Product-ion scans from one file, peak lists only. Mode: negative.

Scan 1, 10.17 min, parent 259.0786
139.957 <2>
145.133 <3>
196.107 <5>
213.075 <100>
230.975 <28>

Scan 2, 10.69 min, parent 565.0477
211.089 <2>
323.139 <100>
385.098 <2>
403.148 <3>

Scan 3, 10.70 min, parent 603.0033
211.122 <3>
241.092 <5>
323.101 <100>
329.077 <5>
359.071 <5>
377.142 <7>
423.083 <2>
441.125 <36>
470.072 <9>
483.086 <28>
488.266 <2>
491.221 <3>
518.504 <2>
524.052 <2>
560.212 <53>
585.178 <25>

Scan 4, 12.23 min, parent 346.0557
139.006 <3>
151.073 <9>
193.122 <7>
211.105 <100>

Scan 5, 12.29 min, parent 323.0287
151.008 <3>
193.155 <3>
210.972 <100>
280.150 <30>

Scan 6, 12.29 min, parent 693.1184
346.170 <100>
347.181 <3>
426.125 <8>

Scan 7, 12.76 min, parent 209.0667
84.907 <11>
86.993 <14>
97.019 <3>
98.969 <5>
110.980 <13>
114.918 <3>
128.944 <100>
141.042 <11>
158.936 <47>
191.030 <5>

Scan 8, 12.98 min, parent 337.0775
277.157 <100>
278.137 <8>

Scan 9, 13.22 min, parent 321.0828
174.988 <39>
217.083 <2>
303.059 <100>

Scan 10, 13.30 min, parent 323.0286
211.034 <100>

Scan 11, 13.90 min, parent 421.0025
172.947 <2>
191.012 <100>

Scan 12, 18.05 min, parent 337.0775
277.117 <100>

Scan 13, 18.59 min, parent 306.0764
127.997 <10>
143.066 <11>
160.038 <10>
177.062 <8>
179.113 <10>
210.074 <6>
213.143 <3>
254.101 <88>
272.183 <100>
288.238 <66>

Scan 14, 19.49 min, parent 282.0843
133.070 <5>
150.057 <100>

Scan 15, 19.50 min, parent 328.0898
282.141 <100>

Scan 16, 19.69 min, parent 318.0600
282.242 <100>

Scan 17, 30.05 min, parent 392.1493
127.958 <5>
143.085 <7>
179.083 <14>
210.208 <9>
254.122 <100>
263.231 <11>
272.165 <69>
374.315 <53>

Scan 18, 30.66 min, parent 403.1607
123.122 <3>
133.075 <2>
143.044 <8>
149.040 <14>
161.148 <63>
162.079 <7>
179.072 <100>
180.152 <11>
241.216 <5>
325.180 <3>
385.318 <35>
386.306 <9>

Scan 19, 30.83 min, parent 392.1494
127.955 <5>
143.093 <10>
179.055 <13>
210.153 <9>
254.140 <100>
255.191 <13>
263.221 <10>
272.141 <78>
273.145 <9>
374.216 <68>
375.300 <11>

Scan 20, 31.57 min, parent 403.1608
119.005 <2>
123.081 <3>
142.928 <6>
149.070 <17>
150.155 <2>
161.054 <57>
162.116 <5>
179.058 <100>
180.145 <11>
235.139 <2>
241.096 <7>
265.101 <2>
325.272 <5>
385.235 <36>
386.315 <7>

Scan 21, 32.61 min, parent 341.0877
135.028 <4>
179.030 <100>

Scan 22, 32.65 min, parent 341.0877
135.082 <3>
179.013 <100>

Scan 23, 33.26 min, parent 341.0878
179.090 <100>

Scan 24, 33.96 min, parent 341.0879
135.073 <4>
179.026 <100>
189.102 <8>
221.055 <9>
233.022 <57>
251.077 <32>
281.119 <39>
323.209 <6>

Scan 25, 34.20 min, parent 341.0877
137.010 <5>
181.067 <100>
252.113 <2>
282.176 <4>

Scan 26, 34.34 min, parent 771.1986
301.159 <3>
463.333 <2>
609.318 <100>
610.299 <26>

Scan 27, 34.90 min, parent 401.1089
193.155 <28>
355.177 <100>

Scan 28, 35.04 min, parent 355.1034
195.109 <100>

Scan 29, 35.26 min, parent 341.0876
135.043 <6>
179.033 <100>
180.051 <8>
221.059 <2>
251.060 <8>
281.129 <8>

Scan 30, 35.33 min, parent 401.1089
193.055 <26>
355.162 <100>

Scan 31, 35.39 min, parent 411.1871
159.017 <3>
160.975 <26>
249.218 <100>

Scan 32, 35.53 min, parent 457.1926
411.285 <100>

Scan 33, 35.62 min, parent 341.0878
135.065 <5>
179.026 <100>
180.003 <3>

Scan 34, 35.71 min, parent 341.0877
135.079 <6>
179.011 <100>

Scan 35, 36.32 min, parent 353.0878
134.967 <4>
173.004 <41>
174.096 <2>
179.049 <28>
191.043 <100>
192.125 <5>

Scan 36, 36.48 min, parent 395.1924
349.236 <100>
377.294 <3>

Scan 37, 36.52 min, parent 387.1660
163.095 <100>
225.214 <4>
369.366 <25>

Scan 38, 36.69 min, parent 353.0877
173.044 <3>
179.025 <6>
191.039 <100>
192.050 <10>

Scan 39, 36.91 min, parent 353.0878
179.086 <4>
191.038 <100>

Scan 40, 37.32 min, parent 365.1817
159.066 <2>
161.048 <11>
303.264 <2>
305.214 <40>
347.263 <100>

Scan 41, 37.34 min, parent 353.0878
172.991 <6>
179.012 <8>
191.029 <100>

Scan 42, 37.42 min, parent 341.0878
135.000 <7>
179.061 <100>

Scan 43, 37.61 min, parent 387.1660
112.896 <3>
143.090 <3>
163.078 <57>
164.144 <6>
207.100 <100>
208.215 <15>
225.251 <4>
369.297 <28>
370.308 <6>

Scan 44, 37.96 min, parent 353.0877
179.014 <4>
191.040 <100>

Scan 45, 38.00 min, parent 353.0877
179.074 <4>
191.063 <100>

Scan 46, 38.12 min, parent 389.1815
112.927 <2>
143.047 <2>
160.973 <4>
209.217 <3>
227.199 <13>
281.323 <4>
289.262 <3>
311.215 <3>
329.286 <9>
344.214 <3>
371.275 <100>
372.401 <18>

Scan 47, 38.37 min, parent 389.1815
158.887 <2>
161.064 <4>
179.049 <2>
209.166 <5>
227.095 <8>
269.175 <2>
281.244 <2>
289.181 <3>
311.314 <4>
329.233 <6>
343.196 <5>
344.736 <2>
371.344 <100>

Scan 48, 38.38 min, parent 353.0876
179.065 <4>
191.028 <100>

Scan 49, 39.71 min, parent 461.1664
415.218 <100>

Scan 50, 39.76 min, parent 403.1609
197.213 <14>
241.101 <100>
343.304 <4>
357.294 <4>
385.275 <5>

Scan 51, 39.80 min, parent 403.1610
197.065 <13>
241.119 <100>
343.306 <2>
357.182 <5>
385.363 <3>

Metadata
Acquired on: LTQ-FT
